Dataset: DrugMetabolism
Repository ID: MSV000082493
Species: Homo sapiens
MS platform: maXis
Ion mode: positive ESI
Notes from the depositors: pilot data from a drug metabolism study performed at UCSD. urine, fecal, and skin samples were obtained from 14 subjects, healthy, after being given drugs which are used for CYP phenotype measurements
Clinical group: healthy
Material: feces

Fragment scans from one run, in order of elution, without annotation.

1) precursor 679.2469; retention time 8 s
337.105=44, 338.134=7, 365.136=100, 366.144=27, 367.141=7, 372.068=8, 405.040=6, 550.144=8, 572.749=6, 604.713=6

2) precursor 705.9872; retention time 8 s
365.129=14, 465.564=11, 481.746=10, 590.874=9, 615.442=13, 622.004=11, 644.010=100, 645.009=23, 666.868=10, 705.977=28

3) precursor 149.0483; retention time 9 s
95.049=37, 105.029=100

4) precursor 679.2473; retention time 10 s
326.926=8, 337.104=61, 338.137=8, 340.002=10, 358.823=11, 365.140=100, 366.132=15, 396.022=9, 441.513=11, 553.934=7

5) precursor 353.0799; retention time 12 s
145.050=8, 219.023=7, 234.956=13, 235.009=7, 235.956=9, 264.079=11, 272.070=12, 323.041=7, 331.161=6, 353.081=100

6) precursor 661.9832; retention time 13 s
116.069=10, 216.997=10, 219.023=9, 258.903=18, 319.026=10, 339.124=12, 366.076=11, 518.061=13, 622.040=11, 659.982=100

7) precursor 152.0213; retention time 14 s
98.014=13, 107.028=9, 110.006=48, 119.018=17, 128.018=100, 129.019=15, 137.029=16, 138.028=9, 146.030=13, 147.031=17

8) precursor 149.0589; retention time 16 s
84.026=2, 84.040=4, 88.036=4, 96.992=2, 102.053=12, 105.032=4, 113.021=2, 128.017=2, 130.049=10, 149.059=100

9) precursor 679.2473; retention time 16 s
203.054=18, 323.663=10, 337.106=100, 338.110=11, 365.141=94, 366.142=25, 389.911=12, 499.952=10, 523.074=13, 651.638=13

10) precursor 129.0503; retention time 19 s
84.041=16, 84.077=8, 88.965=6, 114.007=8, 129.051=100

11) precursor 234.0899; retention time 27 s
156.967=38, 163.027=38, 166.019=42, 166.956=53, 189.044=100, 190.054=45, 198.038=63, 215.019=42, 228.949=40, 234.086=88

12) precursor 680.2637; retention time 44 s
337.082=11, 337.110=15, 342.052=9, 365.038=10, 365.136=100, 366.139=24, 467.122=8, 498.919=8, 586.826=10, 617.080=8

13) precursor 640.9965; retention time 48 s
295.080=31, 339.076=41, 420.956=38, 465.854=42, 483.850=39, 488.558=35, 564.757=37, 602.019=44, 617.953=32, 640.995=100

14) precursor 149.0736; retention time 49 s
84.957=74, 102.972=27, 105.031=100, 130.006=44

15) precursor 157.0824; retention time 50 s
106.986=8, 121.100=7, 124.998=17, 133.979=17, 137.003=10, 139.073=7, 142.964=6, 146.960=5, 157.084=100

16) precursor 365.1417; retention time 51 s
201.004=3, 243.104=2, 246.051=3, 313.868=3, 323.160=2, 344.871=3, 345.046=3, 365.138=100

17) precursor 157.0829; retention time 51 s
97.003=5, 99.041=6, 106.989=27, 115.960=6, 120.027=7, 128.950=13, 132.030=11, 133.983=14, 147.992=7, 157.083=100

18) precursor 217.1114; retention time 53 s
105.032=62, 186.946=62, 191.060=74, 195.053=100, 196.922=71, 214.920=48, 215.009=52

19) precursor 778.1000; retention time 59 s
157.053=10, 157.082=100, 158.087=14, 239.085=7, 280.915=4, 463.022=7, 510.944=7, 620.940=5, 643.985=6, 657.995=5

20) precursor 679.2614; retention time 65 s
233.071=6, 234.080=8, 243.102=7, 337.106=81, 365.135=100, 366.139=23, 395.061=7, 407.107=8, 473.911=9, 575.947=8

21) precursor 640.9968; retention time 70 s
149.058=90, 163.053=100, 327.946=77, 337.104=77, 390.082=93, 516.845=77, 518.336=80, 550.479=97, 620.960=77, 622.052=77

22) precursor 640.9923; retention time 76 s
342.939=82, 358.012=100, 398.417=89, 431.820=75, 478.374=79, 554.748=93, 564.310=86, 601.090=68, 601.976=93, 607.281=89

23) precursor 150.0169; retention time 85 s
105.032=59, 110.006=100, 123.958=56, 130.963=59, 131.001=44, 132.004=59

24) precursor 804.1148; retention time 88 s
183.099=100, 314.859=6, 437.446=6, 469.571=7, 622.019=10, 644.007=29, 644.992=6, 659.513=10, 672.542=6, 747.254=8

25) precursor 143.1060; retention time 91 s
83.043=7, 84.959=8, 85.062=15, 97.097=16, 97.966=7, 98.097=7, 100.940=6, 113.962=11, 125.094=31, 143.104=100

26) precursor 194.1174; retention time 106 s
152.969=6, 159.027=10, 182.033=13, 194.120=100

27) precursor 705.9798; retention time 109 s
83.018=7, 374.949=7, 393.266=7, 440.513=8, 540.450=10, 597.046=7, 602.028=16, 641.898=8, 644.008=100, 645.022=17

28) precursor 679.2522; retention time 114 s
209.897=8, 291.045=9, 337.105=71, 365.139=100, 366.144=39, 390.023=10, 476.347=8, 514.000=8, 622.016=9, 667.998=10

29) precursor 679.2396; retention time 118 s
181.087=8, 306.939=8, 337.106=66, 338.111=13, 339.119=7, 365.135=100, 366.133=7, 366.926=5, 561.566=7, 587.994=5

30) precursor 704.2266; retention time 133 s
114.001=31, 184.044=70, 190.050=18, 208.044=100, 365.143=14, 373.084=12, 374.098=12, 390.114=54, 391.119=16, 644.005=37

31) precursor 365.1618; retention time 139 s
102.054=9, 228.097=12, 229.080=8, 260.106=8, 281.023=11, 290.864=8, 330.076=9, 338.210=10, 343.882=9, 363.161=100

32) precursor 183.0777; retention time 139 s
100.946=7, 108.079=7, 131.974=7, 141.957=37, 148.051=8, 153.052=7, 155.033=7, 159.968=18, 161.078=11, 183.075=100

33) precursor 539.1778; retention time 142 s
218.053=7, 237.011=13, 407.073=10, 421.270=8, 431.417=9, 469.108=7, 537.155=9, 537.184=10, 537.255=10, 539.173=100

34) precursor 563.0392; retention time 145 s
125.058=6, 271.025=7, 293.015=100, 294.017=16, 295.011=9, 312.291=5, 424.000=7, 441.091=8, 481.258=11, 498.987=6

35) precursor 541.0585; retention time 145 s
156.011=51, 181.043=4, 253.993=4, 271.032=100, 272.038=11, 273.026=6, 448.213=4, 479.255=5, 480.267=4, 514.194=5

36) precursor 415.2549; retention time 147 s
89.057=70, 117.089=8, 133.084=79, 169.006=5, 177.112=53, 178.117=7, 221.142=10, 283.176=5, 327.203=9, 415.257=100

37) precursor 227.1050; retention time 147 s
101.058=8, 139.050=11, 181.083=6, 190.050=7, 205.094=10, 207.054=9, 209.154=11, 212.974=11, 216.070=11, 227.103=100

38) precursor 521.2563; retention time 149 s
126.053=8, 261.316=9, 335.094=9, 337.106=29, 349.958=9, 366.203=8, 399.072=13, 435.499=9, 470.569=8, 521.258=100

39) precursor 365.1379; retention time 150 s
188.873=3, 218.108=3, 250.991=2, 263.082=4, 284.120=2, 349.182=3, 361.786=2, 361.812=2, 363.196=21, 365.136=100

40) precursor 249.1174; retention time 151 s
161.065=7, 162.003=8, 163.019=8, 174.067=13, 191.099=6, 197.005=7, 225.050=7, 234.090=7, 238.172=9, 249.118=100

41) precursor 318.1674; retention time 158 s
89.052=6, 149.057=14, 150.031=11, 150.067=18, 151.062=11, 166.039=9, 229.057=10, 260.019=9, 284.290=7, 318.166=100

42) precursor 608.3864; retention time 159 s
89.057=16, 302.135=13, 337.105=36, 365.141=30, 405.025=13, 473.458=12, 501.131=13, 563.185=13, 577.019=13, 608.392=100

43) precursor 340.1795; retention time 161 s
110.057=4, 163.074=17, 232.131=4, 263.112=4, 284.143=5, 285.064=4, 317.665=6, 338.109=100, 338.172=7, 340.180=89

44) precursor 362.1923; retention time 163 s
105.026=4, 163.074=9, 164.078=9, 189.041=2, 250.076=3, 276.113=3, 289.065=3, 320.100=4, 359.958=3, 362.191=100

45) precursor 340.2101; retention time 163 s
89.056=15, 124.076=6, 133.088=15, 155.098=7, 163.076=11, 221.142=6, 231.093=5, 327.199=6, 337.110=6, 338.108=100

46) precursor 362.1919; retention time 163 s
163.077=22, 177.113=4, 216.963=5, 238.111=6, 267.031=5, 319.105=4, 324.966=4, 355.089=4, 360.197=6, 362.194=100

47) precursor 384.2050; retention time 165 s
87.045=3, 166.089=10, 176.073=4, 188.102=5, 264.123=4, 274.099=3, 276.158=4, 330.027=3, 381.697=6, 384.204=100

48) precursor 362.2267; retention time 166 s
80.055=38, 111.071=35, 133.081=37, 163.075=100, 178.117=31, 216.981=55, 313.978=36, 316.231=34, 334.139=43, 350.002=39

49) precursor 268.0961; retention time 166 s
160.989=35, 174.991=33, 198.052=42, 204.175=38, 237.169=26, 239.042=29, 245.081=35, 249.110=100, 259.097=44, 266.242=31

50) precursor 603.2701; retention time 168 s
227.048=7, 245.067=21, 263.082=23, 291.118=15, 365.140=7, 415.167=100, 416.168=12, 498.166=6, 503.778=8, 600.834=7

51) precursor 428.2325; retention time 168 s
89.056=5, 133.084=3, 144.078=5, 166.087=6, 312.080=3, 354.168=3, 364.101=3, 417.235=4, 425.722=10, 428.230=100

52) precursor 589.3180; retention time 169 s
133.086=7, 279.153=5, 393.211=8, 491.727=5, 578.318=9, 578.807=7, 586.313=24, 586.809=8, 587.310=12, 589.313=100

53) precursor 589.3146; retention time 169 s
133.084=4, 209.116=4, 419.225=4, 421.000=4, 529.170=6, 578.322=4, 586.303=19, 587.306=5, 587.805=6, 589.313=100

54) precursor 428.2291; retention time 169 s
89.056=37, 133.085=15, 168.092=13, 199.124=10, 328.987=12, 369.988=9, 380.392=9, 410.205=10, 426.218=11, 428.233=100

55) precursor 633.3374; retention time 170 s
133.082=10, 149.057=10, 438.086=10, 555.084=10, 586.313=15, 622.345=13, 622.849=15, 623.338=9, 630.317=12, 633.338=100

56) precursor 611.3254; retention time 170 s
242.142=6, 337.111=7, 481.261=7, 524.317=6, 536.403=7, 600.844=7, 608.319=25, 608.814=26, 609.314=12, 611.327=100

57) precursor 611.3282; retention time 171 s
134.087=13, 343.167=9, 371.125=10, 466.561=10, 600.843=15, 601.160=12, 608.327=34, 608.812=24, 609.312=12, 611.323=100

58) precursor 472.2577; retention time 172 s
89.057=7, 144.078=4, 219.121=4, 223.103=4, 297.151=7, 461.280=11, 461.762=4, 469.243=4, 469.749=14, 472.259=100

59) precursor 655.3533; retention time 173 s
133.082=16, 337.104=100, 338.110=88, 339.108=17, 415.256=8, 622.052=7, 644.360=13, 652.344=26, 652.899=7, 655.351=82

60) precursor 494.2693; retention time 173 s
151.039=6, 169.049=4, 261.148=4, 265.166=4, 297.152=4, 337.104=4, 473.910=4, 491.276=5, 491.786=5, 494.273=100

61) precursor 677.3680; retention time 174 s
133.087=14, 163.075=7, 337.098=13, 365.133=32, 366.148=9, 565.013=8, 674.346=16, 674.856=18, 675.387=7, 677.367=100

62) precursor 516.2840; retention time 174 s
133.084=5, 232.133=4, 276.159=5, 307.140=4, 337.099=4, 505.290=4, 505.791=5, 513.270=6, 513.780=6, 516.285=100

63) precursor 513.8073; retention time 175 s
133.085=36, 137.062=35, 177.110=60, 188.099=46, 232.149=45, 233.082=100, 234.085=48, 300.994=98, 505.291=41, 506.292=50

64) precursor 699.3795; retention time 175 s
173.058=8, 267.055=8, 285.067=12, 301.096=14, 371.686=7, 493.160=7, 696.363=19, 696.874=11, 697.372=18, 699.377=100

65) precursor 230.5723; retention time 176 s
105.030=100, 145.019=13, 149.058=36, 150.062=25, 160.990=30, 163.029=22, 179.002=39, 197.013=54, 207.053=23, 215.023=49

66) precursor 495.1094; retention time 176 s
267.054=38, 285.020=20, 285.064=34, 301.099=9, 303.031=100, 304.037=18, 305.030=16, 311.081=10, 459.133=60, 460.134=19

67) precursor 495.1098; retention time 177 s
197.010=12, 267.053=31, 285.018=13, 285.068=27, 303.031=100, 305.030=12, 311.077=12, 459.134=49, 460.141=18, 495.106=14

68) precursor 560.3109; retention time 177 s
155.095=4, 337.102=4, 396.953=4, 403.153=4, 466.991=4, 557.278=5, 557.806=5, 557.838=5, 558.291=4, 560.312=100

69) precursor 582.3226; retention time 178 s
374.151=4, 440.015=4, 459.094=4, 467.158=6, 552.333=4, 571.333=11, 571.834=5, 579.310=6, 579.858=5, 582.322=100

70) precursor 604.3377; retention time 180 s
89.059=7, 133.084=18, 177.115=12, 210.121=9, 337.113=7, 365.141=5, 513.016=5, 601.776=5, 601.835=12, 604.339=100

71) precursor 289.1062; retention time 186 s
105.031=6, 163.149=7, 197.004=7, 230.013=6, 231.060=12, 231.167=6, 243.100=6, 250.037=6, 265.984=6, 289.104=100

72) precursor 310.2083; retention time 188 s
109.098=8, 137.059=8, 179.026=7, 239.120=7, 253.089=8, 265.935=9, 277.215=8, 290.209=25, 307.822=9, 308.223=100

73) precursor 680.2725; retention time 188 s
206.119=8, 208.135=11, 322.108=26, 331.149=9, 331.200=46, 337.106=48, 365.135=100, 366.137=32, 491.123=10, 680.278=15

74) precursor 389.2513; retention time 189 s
162.055=9, 230.111=8, 238.101=8, 293.195=7, 313.235=11, 329.120=8, 351.169=8, 387.195=12, 387.262=8, 389.252=100

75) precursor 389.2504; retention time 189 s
177.040=7, 253.027=8, 269.972=13, 273.097=9, 312.955=8, 330.987=9, 350.155=6, 361.946=8, 381.032=7, 389.252=100

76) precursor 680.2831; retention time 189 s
213.859=7, 331.209=21, 332.212=10, 337.108=60, 338.106=11, 365.138=100, 366.141=24, 403.203=7, 621.259=6, 680.275=8

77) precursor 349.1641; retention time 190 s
105.031=10, 140.893=7, 201.086=8, 249.000=8, 257.149=7, 267.051=7, 291.124=7, 338.999=7, 347.182=8, 349.164=100

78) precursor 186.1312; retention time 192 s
79.012=9, 89.036=11, 127.090=10, 134.975=9, 145.054=11, 145.100=31, 163.115=100, 163.938=10, 181.128=26, 186.130=48

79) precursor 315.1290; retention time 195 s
105.031=11, 125.055=3, 149.059=100, 150.063=15, 157.100=4, 221.006=3, 248.078=3, 276.078=3, 293.037=6, 313.149=6

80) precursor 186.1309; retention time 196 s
95.013=5, 103.053=9, 107.048=5, 145.104=36, 152.082=5, 161.097=5, 163.113=100, 181.104=5, 181.125=10, 186.134=11

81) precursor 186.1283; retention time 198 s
97.988=9, 116.962=7, 127.091=35, 145.108=16, 163.113=100, 164.119=10, 165.016=7, 181.125=11, 182.236=8, 186.132=30

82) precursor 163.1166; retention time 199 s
93.035=13, 105.031=100, 106.034=18, 119.036=14, 130.019=13, 131.050=15, 137.056=12, 140.059=18, 149.067=9, 163.114=15

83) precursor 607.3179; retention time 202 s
262.108=10, 269.102=8, 296.099=26, 365.137=31, 366.138=39, 369.199=49, 370.199=10, 387.205=100, 388.206=18, 607.319=83

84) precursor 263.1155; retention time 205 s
213.035=2, 216.075=2, 234.977=3, 235.009=2, 261.111=100, 263.118=38

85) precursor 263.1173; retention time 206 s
123.116=2, 183.051=2, 221.044=2, 261.111=100, 263.117=32

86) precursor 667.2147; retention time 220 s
195.065=2, 277.102=2, 284.968=2, 337.106=52, 338.108=11, 353.100=100, 354.105=16, 367.884=3, 498.198=2, 622.025=3

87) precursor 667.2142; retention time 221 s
180.100=4, 337.102=32, 338.109=13, 353.100=100, 354.098=19, 354.137=6, 354.980=5, 355.122=3, 449.494=3, 622.029=9

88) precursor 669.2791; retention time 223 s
309.951=7, 337.108=100, 338.113=17, 345.195=7, 353.105=73, 354.118=17, 485.004=7, 622.019=14, 638.720=7, 669.281=21

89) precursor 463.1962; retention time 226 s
93.073=7, 164.071=7, 167.072=6, 172.030=6, 177.986=7, 191.096=7, 289.106=10, 404.157=10, 450.041=7, 463.190=100

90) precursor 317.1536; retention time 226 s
105.031=19, 149.058=100, 150.039=7, 150.063=6, 180.101=23, 203.006=10, 227.019=6, 227.082=11, 251.172=7, 256.267=9

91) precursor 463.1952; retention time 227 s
132.049=8, 226.065=6, 269.138=6, 280.267=7, 289.142=6, 300.263=6, 332.071=7, 345.192=6, 347.114=16, 463.196=100

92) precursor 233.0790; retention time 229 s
95.083=6, 105.031=4, 136.121=3, 149.131=7, 170.954=4, 173.920=7, 207.978=5, 218.070=4, 233.080=100

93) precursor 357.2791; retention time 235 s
147.115=11, 164.077=9, 186.039=8, 227.055=9, 259.144=9, 306.926=11, 339.852=11, 345.080=9, 355.280=34, 357.283=100

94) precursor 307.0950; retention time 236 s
124.012=10, 134.092=8, 201.869=7, 214.111=10, 227.166=8, 243.990=12, 245.084=8, 258.879=10, 285.068=8, 307.094=100

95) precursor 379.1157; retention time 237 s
103.060=12, 179.002=22, 223.140=9, 245.125=9, 261.149=7, 265.069=10, 296.880=7, 333.951=9, 377.191=8, 379.120=100

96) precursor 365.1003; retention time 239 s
180.990=15, 183.039=10, 197.023=10, 212.118=12, 237.061=12, 243.100=11, 244.106=12, 290.140=13, 293.114=10, 365.099=100

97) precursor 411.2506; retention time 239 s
181.099=8, 183.119=8, 232.122=11, 239.207=12, 247.178=9, 301.136=9, 307.979=10, 362.999=12, 409.291=11, 411.254=100

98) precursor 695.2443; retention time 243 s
309.175=7, 337.116=10, 381.132=100, 382.130=19, 385.305=7, 464.269=7, 521.644=7, 649.267=8, 693.289=11, 693.476=7

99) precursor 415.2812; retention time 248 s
237.072=7, 243.220=5, 317.028=6, 331.111=7, 337.252=5, 355.263=10, 356.303=7, 358.289=6, 413.269=33, 415.286=100

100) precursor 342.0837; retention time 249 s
105.031=71, 149.058=100, 150.061=6, 163.074=8, 212.986=7, 239.000=16, 265.016=18, 283.027=72, 284.030=8, 342.083=14

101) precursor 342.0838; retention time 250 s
105.031=75, 149.059=100, 150.061=8, 212.985=9, 239.002=12, 265.017=27, 283.027=71, 284.029=15, 285.029=8, 342.081=14

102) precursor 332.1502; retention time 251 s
105.031=7, 149.058=100, 150.062=11

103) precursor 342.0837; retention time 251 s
105.031=100, 106.035=17, 149.059=87, 163.073=39, 238.999=18, 265.019=24, 283.027=78, 284.033=10, 340.112=9, 342.083=20

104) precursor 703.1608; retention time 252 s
178.999=6, 389.045=39, 389.197=7, 391.045=6, 407.058=100, 408.059=38, 409.055=38, 410.056=5, 430.081=8, 703.157=17

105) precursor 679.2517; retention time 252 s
333.134=4, 337.104=51, 338.104=5, 339.119=3, 365.137=100, 366.140=19, 367.147=8, 421.112=3, 466.986=3, 677.448=4

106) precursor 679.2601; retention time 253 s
89.063=6, 183.099=4, 310.901=4, 336.162=4, 337.107=38, 338.110=11, 361.249=4, 365.137=100, 366.138=13, 677.447=10

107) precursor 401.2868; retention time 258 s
115.956=13, 163.074=12, 356.997=8, 366.996=10, 376.997=13, 377.998=9, 378.980=8, 399.077=14, 399.318=11, 401.289=100

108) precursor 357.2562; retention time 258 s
107.082=4, 161.137=5, 178.017=6, 203.105=5, 266.992=5, 329.196=4, 335.269=7, 355.230=6, 355.279=15, 357.258=100

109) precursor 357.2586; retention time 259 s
105.025=8, 142.160=8, 163.070=11, 202.995=9, 247.026=10, 247.934=11, 322.985=10, 333.129=10, 345.138=8, 357.263=100

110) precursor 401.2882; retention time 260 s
115.959=4, 208.854=3, 297.984=3, 356.986=3, 366.999=4, 375.995=3, 387.077=3, 399.085=4, 399.306=3, 401.287=100

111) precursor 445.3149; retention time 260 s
225.163=2, 233.108=2, 237.027=2, 268.102=2, 324.949=2, 363.175=3, 411.326=2, 426.323=2, 428.390=2, 445.315=100

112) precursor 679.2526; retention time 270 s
221.132=4, 337.106=100, 338.110=14, 339.111=3, 365.138=50, 366.142=14, 561.276=2, 676.396=3, 676.908=3

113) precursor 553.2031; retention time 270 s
149.060=18, 163.118=5, 193.087=6, 232.999=8, 333.095=8, 339.230=5, 393.945=6, 551.322=9, 551.556=7, 553.204=100

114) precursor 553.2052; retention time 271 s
331.814=3, 333.098=9, 334.098=4, 431.162=3, 550.318=6, 550.621=5, 550.979=3, 551.329=13, 551.648=8, 553.205=100

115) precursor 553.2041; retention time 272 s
133.085=5, 166.099=5, 333.097=12, 388.306=5, 389.318=4, 432.164=5, 550.626=5, 551.324=21, 551.659=20, 553.205=100

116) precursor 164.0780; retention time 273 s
105.030=100, 106.034=13, 164.078=39

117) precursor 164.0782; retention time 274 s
105.031=100, 106.035=16, 164.078=59

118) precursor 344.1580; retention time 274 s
105.031=11, 163.075=100, 164.078=11
